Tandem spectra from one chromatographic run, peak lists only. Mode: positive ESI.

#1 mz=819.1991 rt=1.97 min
tall [40-100%] | 303.0501
medium [10-40%] | 163.0392,465.0822

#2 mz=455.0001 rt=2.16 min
tall [40-100%] | 264.9867,282.9972,436.9886,220.9971
medium [10-40%] | 202.9863,246.9767,177.0076,454.9972,150.9915,158.9966,132.9813,247.0128,208.9972,322.9921,333.7918,219.0177,131.0019,100.9915,418.9771,304.9820,169.0020,184.9759

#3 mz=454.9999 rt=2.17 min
tall [40-100%] | 264.9869,282.9980,436.9885
medium [10-40%] | 246.9757,150.9911,202.9860,454.9988,220.9964,158.9961,322.9912,177.0073,208.9970,190.9867,163.0390,333.7662,214.9999,132.9812,247.0128,100.9916,169.0018,264.9611,362.9857

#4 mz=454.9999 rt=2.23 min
tall [40-100%] | 264.9870,282.9980,436.9896,220.9971
medium [10-40%] | 246.9758,202.9859,150.9910,177.0073,132.9811,454.9976,333.7878,208.9978,158.9966,322.9917,334.9916,259.0137,184.9765,239.0075,362.9855,163.0382
short [0-10%] | 418.9782,219.0166

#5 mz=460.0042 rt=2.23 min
tall [40-100%] | 264.9868,246.9764
medium [10-40%] | 436.9872,202.9866,218.9809,418.9777,374.9876,174.9916,131.0018,333.7935
short [0-10%] | 177.0070,259.0129,282.9969,303.0038,264.9601,156.9809,333.7530,158.9964,220.9966,233.0332,312.9863,228.9667

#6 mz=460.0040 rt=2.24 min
tall [40-100%] | 264.9866,246.9762
medium [10-40%] | 436.9882,418.9786,218.9815,259.0134,202.9863,282.9980
short [0-10%] | 177.0069,374.9887,333.7570,333.7957,220.9972,174.9918,158.9967,421.0726,236.9922,303.0034,149.0128,233.0340,187.0276,131.0017

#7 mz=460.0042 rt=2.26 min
tall [40-100%] | 264.9869,246.9762
medium [10-40%] | 436.9886,418.9766,218.9808,202.9866,177.0075,374.9869,259.0124
short [0-10%] | 220.9967,174.9914,282.9971,158.9967,321.0128,333.7669,228.9665,112.9915,236.9921,149.0124,156.9806,333.8078,231.0174

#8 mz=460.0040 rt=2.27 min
tall [40-100%] | 264.9869,246.9763
medium [10-40%] | 436.9877,418.9774,259.0129,202.9863,218.9811,282.9964
short [0-10%] | 177.0072,158.9969,374.9879,131.0013,220.9968,174.9916,156.9812,184.9759,333.7913,112.9914,303.0030,321.0121,236.9919,228.9659

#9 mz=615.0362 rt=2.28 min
tall [40-100%] | 404.9982,423.0084,248.9919,267.0027,205.0020
medium [10-40%] | 317.0188,223.0132,361.0077,423.1193,143.0019,161.0122,186.9918,337.0073,318.9978,386.9867
short [0-10%] | 273.0282,231.0171,211.0275,335.0289,229.0384,342.9974,299.0074

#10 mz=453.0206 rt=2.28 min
tall [40-100%] | 217.0018,279.0024,205.0022,377.0033,248.9922,344.9763,297.0143,267.0015,453.0211,223.0122,316.9828,246.9759,260.9914
medium [10-40%] | 235.0123,435.0078,362.9871,143.0018,161.0124,220.9973,333.7762,191.0229,198.9920

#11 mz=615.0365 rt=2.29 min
tall [40-100%] | 423.0085,404.9985,248.9918,267.0021
medium [10-40%] | 205.0023,317.0177,223.0129,186.9916,361.0079,161.0123,386.9878,337.0074,335.0284,299.0077,163.0391,143.0018,273.0285,342.9986,423.1164
short [0-10%] | 255.0178,319.0002,211.0281

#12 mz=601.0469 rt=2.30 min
tall [40-100%] | 163.0393,409.0240
medium [10-40%] | 333.7502,330.9917,391.0115,333.7863,429.0723,363.0159,421.0107
short [0-10%] | 275.0007,302.9947,252.9789,321.0075,82.9301,448.4008,104.0418,152.9351,230.2386,74.0146,118.1069

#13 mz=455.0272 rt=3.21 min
tall [40-100%] | 163.0390
medium [10-40%] | 276.9756,409.0213,330.9901,333.7883,302.9942,164.0422,317.0848
short [0-10%] | 333.8293,275.9710,395.0945,252.9787,82.9206,363.0149,373.0049,354.9898,343.2342,248.2580,383.3272,117.9767

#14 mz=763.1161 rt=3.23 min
tall [40-100%] | 163.0392,409.0222
medium [10-40%] | 378.9890,363.0158,391.0105,302.9952,372.9991,330.9910,333.8043,337.0912
short [0-10%] | 164.0421,319.0821,553.0444,276.9776,345.0049,333.7673,746.3328,326.9947,271.0785,234.9678,427.0363,421.1130

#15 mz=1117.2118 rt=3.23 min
tall [40-100%] | 409.0218,163.0391
medium [10-40%] | 378.9887,391.0106,363.0157,571.0531,553.0476,330.9911,427.0332,337.0903
short [0-10%] | 373.0025,745.1076,302.9951,727.0983,345.0071,377.9831,319.0816,535.0327,408.0170,410.0293,763.1141,326.9958

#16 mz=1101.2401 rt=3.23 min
tall [40-100%] | 747.1442
medium [10-40%] | 429.0701,411.0605,729.1323,393.0504,555.0859,163.0388,573.0889
short [0-10%] | 375.0386,523.0767,507.0842,479.0846,567.1043,716.6518,365.0555,549.0820,315.0147,890.2407,367.0359,464.3417

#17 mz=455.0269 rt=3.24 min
tall [40-100%] | 163.0390
medium [10-40%] | 409.0207,164.0430,330.9894,276.9761,302.9949,363.0148
short [0-10%] | 391.0104,326.9930,345.0064,333.7232,275.9729,333.7598,234.9688,373.0010,336.9785,354.9925,252.9797,312.9801,142.8801,311.0007,319.0819

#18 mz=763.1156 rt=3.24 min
tall [40-100%] | 163.0391,409.0219,378.9884
medium [10-40%] | 363.0171,391.0126,330.9889,302.9955,337.0922,252.9786,373.0009
short [0-10%] | 345.0048,427.0301,377.9807,354.9916,326.9926,319.0814,329.0087,553.0438,410.0241,276.9763,747.4783,571.0519

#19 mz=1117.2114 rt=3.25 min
tall [40-100%] | 409.0219,163.0389
medium [10-40%] | 378.9891,391.0118,571.0535,363.0161,553.0443,427.0328,330.9900
short [0-10%] | 337.0918,727.0989,377.9834,745.1093,373.0006,302.9942,319.0815,410.0297,345.0070,535.0315,763.1089,408.0125,310.9999

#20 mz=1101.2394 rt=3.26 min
tall [40-100%] | 747.1442
medium [10-40%] | 429.0703,729.1351,411.0611,393.0492,555.0817,163.0392,573.0953
short [0-10%] | 567.1003,747.0085,375.0413,585.1121,549.0880,677.2806,711.1052,507.0793,315.0167,990.6899,747.6658,443.3468,210.1141,313.3206

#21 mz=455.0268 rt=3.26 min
tall [40-100%] | 163.0391
medium [10-40%] | 409.0211,330.9902,276.9774,302.9951
short [0-10%] | 164.0425,391.0101,363.0134,234.9685,275.9711,372.9972,252.9793,326.9963,333.8215,333.7874,354.9919,333.7518,345.0022,337.0918,312.9836,82.9262,190.0654

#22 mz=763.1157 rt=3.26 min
tall [40-100%] | 163.0392,409.0219
medium [10-40%] | 378.9892,391.0113,330.9898,363.0161,337.0914,345.0062,302.9956,373.0002,427.0327
short [0-10%] | 747.3246,319.0805,276.9776,354.9896,275.9719,164.0418,553.0401,381.0271,234.9687

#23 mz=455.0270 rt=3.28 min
tall [40-100%] | 163.0392
medium [10-40%] | 409.0229,363.0146
short [0-10%] | 164.0428,276.9762,330.9896,302.9938,391.0110,373.0000,252.9798,275.9711,428.5116,145.0288,329.0833,86.9297,125.0519

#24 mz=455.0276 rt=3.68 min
tall [40-100%] | 163.0390
medium [10-40%] | 409.0219,330.9901
short [0-10%] | 335.0958,302.9949,363.0149,319.0818,345.0055,276.9750,373.0021,234.9683,439.0625,219.9220,85.0822,90.0186

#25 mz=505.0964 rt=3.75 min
tall [40-100%] | 505.0961,343.0428
medium [10-40%] | 461.1995,177.0551
short [0-10%] | 333.7375,333.7778,423.0435,299.9790,477.1563,207.0260,271.0345,175.9594,55.0093

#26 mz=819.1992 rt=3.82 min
tall [40-100%] | 303.0500
medium [10-40%] | 163.0391,465.0820
short [0-10%] | 85.0295,329.0270,747.5625,139.0386

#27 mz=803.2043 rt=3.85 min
tall [40-100%] | 287.0552
medium [10-40%] | 163.0390,449.0890
short [0-10%] | 333.7592,333.7225,147.0442,303.0482,670.4061,313.0342,333.8140,88.1012,98.0755,122.0681,253.9147

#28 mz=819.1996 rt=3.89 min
tall [40-100%] | 303.0501
medium [10-40%] | 163.0392,465.0813
short [0-10%] | 423.0718,333.7597,333.7196,355.0471,521.8349,85.0290

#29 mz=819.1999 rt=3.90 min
tall [40-100%] | 303.0500
medium [10-40%] | 163.0390,465.0820
short [0-10%] | 423.0730

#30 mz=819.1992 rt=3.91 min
tall [40-100%] | 303.0503
medium [10-40%] | 163.0392,465.0825
short [0-10%] | 85.0290,355.0457,423.0702

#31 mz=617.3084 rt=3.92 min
tall [40-100%] | 231.1130
medium [10-40%] | 214.0862,158.0966
short [0-10%] | 425.1480,188.0706,333.7383,130.0655,333.7029

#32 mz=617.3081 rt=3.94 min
tall [40-100%] | 231.1130
medium [10-40%] | 158.0966,214.0866
short [0-10%] | 188.0706,425.1491

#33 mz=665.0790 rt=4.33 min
tall [40-100%] | 519.0226,374.9794
medium [10-40%] | 452.9918,416.9886,371.1120,392.9899,234.9907,443.0072,440.9919,388.9590,428.9911
short [0-10%] | 356.9703,391.9819,431.0043,415.9839,300.0046,143.9639,198.9700,58.9476,66.8843

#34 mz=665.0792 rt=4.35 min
tall [40-100%] | 519.0225
medium [10-40%] | 374.9795,416.9916,452.9901,371.1109,440.9917,443.0054,392.9912,388.9590,234.9903,431.0053,428.9862
short [0-10%] | 489.0117,467.0022,391.9836,521.3827,280.7439,301.1788,77.0622,162.7981

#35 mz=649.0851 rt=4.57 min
tall [40-100%] | 503.0279
medium [10-40%] | 358.9853,400.9952,436.9948,234.9895,376.9943,424.9957,372.9656,427.0121,412.9957
short [0-10%] | 415.0116,340.9786,303.0162,399.9889,467.0063,375.9860,605.3519,363.0367,443.0037,216.9787,473.0196,455.0099

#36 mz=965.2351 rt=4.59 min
tall [40-100%] | 303.0501
medium [10-40%] | 147.0442,163.0391
short [0-10%] | 273.0609,281.0812,309.0766,229.0863,127.0394,157.0502,417.1034,129.0547,139.0395,291.0873

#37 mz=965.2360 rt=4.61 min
tall [40-100%] | 303.0501
medium [10-40%] | 147.0442,163.0391
short [0-10%] | 273.0608,281.0804,309.0702,229.0868,127.0392,417.1013,157.0494,139.0392,129.0547,291.0864,345.0609,111.0444

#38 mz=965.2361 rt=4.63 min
tall [40-100%] | 303.0502
medium [10-40%] | 147.0442,163.0391
short [0-10%] | 273.0607,281.0814,291.0870,229.0862,309.0757,417.1008,157.0496,127.0390,139.0390,129.0548,111.0444

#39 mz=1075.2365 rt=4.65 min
tall [40-100%] | 303.0500,147.0441
medium [10-40%] | 407.0761,329.0291,449.0876
short [0-10%] | 611.1409,355.0443,309.0976,165.0553,1068.1382,746.2673,345.0600,187.0605,550.6559,127.0391,291.0869,333.7615,267.0843,250.1896,217.8942,899.4605,123.0441

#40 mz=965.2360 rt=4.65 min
tall [40-100%] | 303.0502
medium [10-40%] | 147.0442,163.0392
short [0-10%] | 273.0608,229.0863,281.0809,291.0870,157.0498,127.0393,309.0760,417.1038,111.0445,139.0392,129.0549

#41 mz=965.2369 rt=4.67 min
tall [40-100%] | 303.0502
medium [10-40%] | 147.0442,163.0392
short [0-10%] | 273.0608,291.0874,281.0805,127.0393,309.0757,229.0864,417.1050,157.0497,139.0392,129.0550

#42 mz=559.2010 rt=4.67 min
tall [40-100%] | 559.2054
medium [10-40%] | 515.2116,455.1895,397.1476,411.1997,353.1561,335.1460
short [0-10%] | 203.0523,291.1573,518.0093,312.1986,249.1477,98.8567

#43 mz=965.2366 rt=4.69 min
tall [40-100%] | 303.0500
medium [10-40%] | 147.0442,163.0391
short [0-10%] | 273.0606,291.0875,281.0817,157.0495,127.0391,309.0987,229.0860,417.1028,309.0734

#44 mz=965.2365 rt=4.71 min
tall [40-100%] | 303.0501
medium [10-40%] | 147.0442,163.0391
short [0-10%] | 273.0603,291.0870,127.0391,281.0811,309.0751,229.0867

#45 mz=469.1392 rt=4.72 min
tall [40-100%] | 307.0856,349.0977,325.0965,323.1174,469.1383,175.1480
medium [10-40%] | 425.1769,305.1073,265.0766,158.9968,299.1172,447.5260,97.0294,281.1063,98.9758,289.0791,329.7595,89.9562

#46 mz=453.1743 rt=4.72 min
tall [40-100%] | 453.1690
medium [10-40%] | 291.1204,203.0528
short [0-10%] | 409.1821,229.1187,247.1285,273.1072,185.0415,319.0456,229.7358,61.0427

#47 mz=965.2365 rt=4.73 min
tall [40-100%] | 303.0501
medium [10-40%] | 147.0443,163.0392
short [0-10%] | 273.0609,291.0873,281.0815,127.0393,229.0859,157.0496,309.0985,129.0548,111.0447,139.0388

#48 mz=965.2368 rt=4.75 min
tall [40-100%] | 303.0501
medium [10-40%] | 147.0442,163.0391
short [0-10%] | 273.0608,291.0872,281.0819,417.1032,157.0497,127.0393,309.0749,229.0866,129.0554,139.0391,345.0630

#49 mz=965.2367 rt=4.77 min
tall [40-100%] | 303.0500
medium [10-40%] | 147.0441,163.0390
short [0-10%] | 273.0604,157.0493,417.1026,229.0863,309.0752,281.0800,291.0897,127.0391,139.0390,111.0444

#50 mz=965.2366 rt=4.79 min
tall [40-100%] | 303.0501
medium [10-40%] | 147.0442,163.0391
short [0-10%] | 273.0609,281.0812,291.0863,157.0500,309.0751,417.1029,229.0862,129.0550,127.0391,309.1019

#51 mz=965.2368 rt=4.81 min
tall [40-100%] | 303.0500
medium [10-40%] | 147.0442,163.0391
short [0-10%] | 273.0606,291.0862,157.0497,417.1027,281.0812,129.0548,111.0447,139.0393

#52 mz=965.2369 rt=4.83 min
tall [40-100%] | 303.0501
medium [10-40%] | 147.0441,163.0390
short [0-10%] | 273.0609,291.0871,281.0808,127.0393,309.0765,229.0862,111.0446,139.0388,157.0502

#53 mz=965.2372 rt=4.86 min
tall [40-100%] | 303.0503
medium [10-40%] | 147.0442,163.0393
short [0-10%] | 273.0609,291.0866,157.0495,309.0720,127.0395,309.1009,111.0444,281.0821,483.1279,229.0870,417.1006

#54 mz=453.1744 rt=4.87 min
tall [40-100%] | 453.1704
medium [10-40%] | 291.1207,203.0529
short [0-10%] | 335.1099,409.1808,333.7798,291.1545,229.1197,435.1675,273.1085,333.7450,289.1533,189.1951,333.8130,186.8662,123.9343,187.1472,203.9250,124.0444,230.0100

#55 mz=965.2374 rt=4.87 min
tall [40-100%] | 303.0500
medium [10-40%] | 147.0442,163.0390
short [0-10%] | 273.0609,291.0871,417.1006,127.0394,111.0445,139.0391,281.0807,229.0860

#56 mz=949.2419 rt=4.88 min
tall [40-100%] | 287.0551,147.0441
medium [10-40%] | 163.0392,303.0491,273.0596
short [0-10%] | 127.0391,229.0858,291.0872,129.0549,139.0393,85.0290,157.0501,309.0743,111.0443,69.0342,417.1031,99.0086,95.0493,803.1763,219.9151,329.0606,334.8789

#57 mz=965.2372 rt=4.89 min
tall [40-100%] | 303.0501
medium [10-40%] | 147.0442,163.0391
short [0-10%] | 273.0611,291.0866,309.0740,281.0804,157.0493,129.0547

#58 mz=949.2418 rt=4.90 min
tall [40-100%] | 287.0550,147.0441
medium [10-40%] | 163.0390
short [0-10%] | 303.0510,291.0860,273.0598,127.0390,111.0448,157.0492

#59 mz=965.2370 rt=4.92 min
tall [40-100%] | 303.0500
medium [10-40%] | 147.0442,163.0388
short [0-10%] | 273.0614,291.0867,129.0550,165.0550,127.0391,309.0738,157.0490,747.7832,194.0562,312.2658,117.0190,281.0824,139.0388

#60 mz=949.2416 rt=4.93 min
tall [40-100%] | 287.0551,147.0441
medium [10-40%] | 163.0391
short [0-10%] | 303.0506,291.0869,273.0612,119.0494,127.0389,483.1373,281.0808

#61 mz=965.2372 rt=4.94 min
tall [40-100%] | 303.0500,147.0441
medium [10-40%] | 163.0391
short [0-10%] | 281.0816,291.0865,273.0592,157.0498,127.0395,309.0728,345.0608,902.4563,690.8681,99.0764,165.0703,111.0445,109.0284

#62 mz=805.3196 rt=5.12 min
tall [40-100%] | 462.1913
medium [10-40%] | 325.1072,177.0546,201.0549,312.1234,121.0651
short [0-10%] | 643.2632,149.0598,338.1385,175.0388,164.0706,488.1687,314.1385,133.0288,660.4061,165.0557

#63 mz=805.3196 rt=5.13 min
tall [40-100%] | 462.1914
medium [10-40%] | 325.1075,177.0547,201.0546,312.1228
short [0-10%] | 175.0393,643.2655,121.0650,164.0706,149.0600,338.1377,314.1383,165.0544,488.1723,351.0861,307.0967,133.0288,625.2534

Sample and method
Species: Hibiscus sabdariffa
Instrument: Orbitrap Fusion
Setting: botanical garden, adult live plants
Material: leaf
Project: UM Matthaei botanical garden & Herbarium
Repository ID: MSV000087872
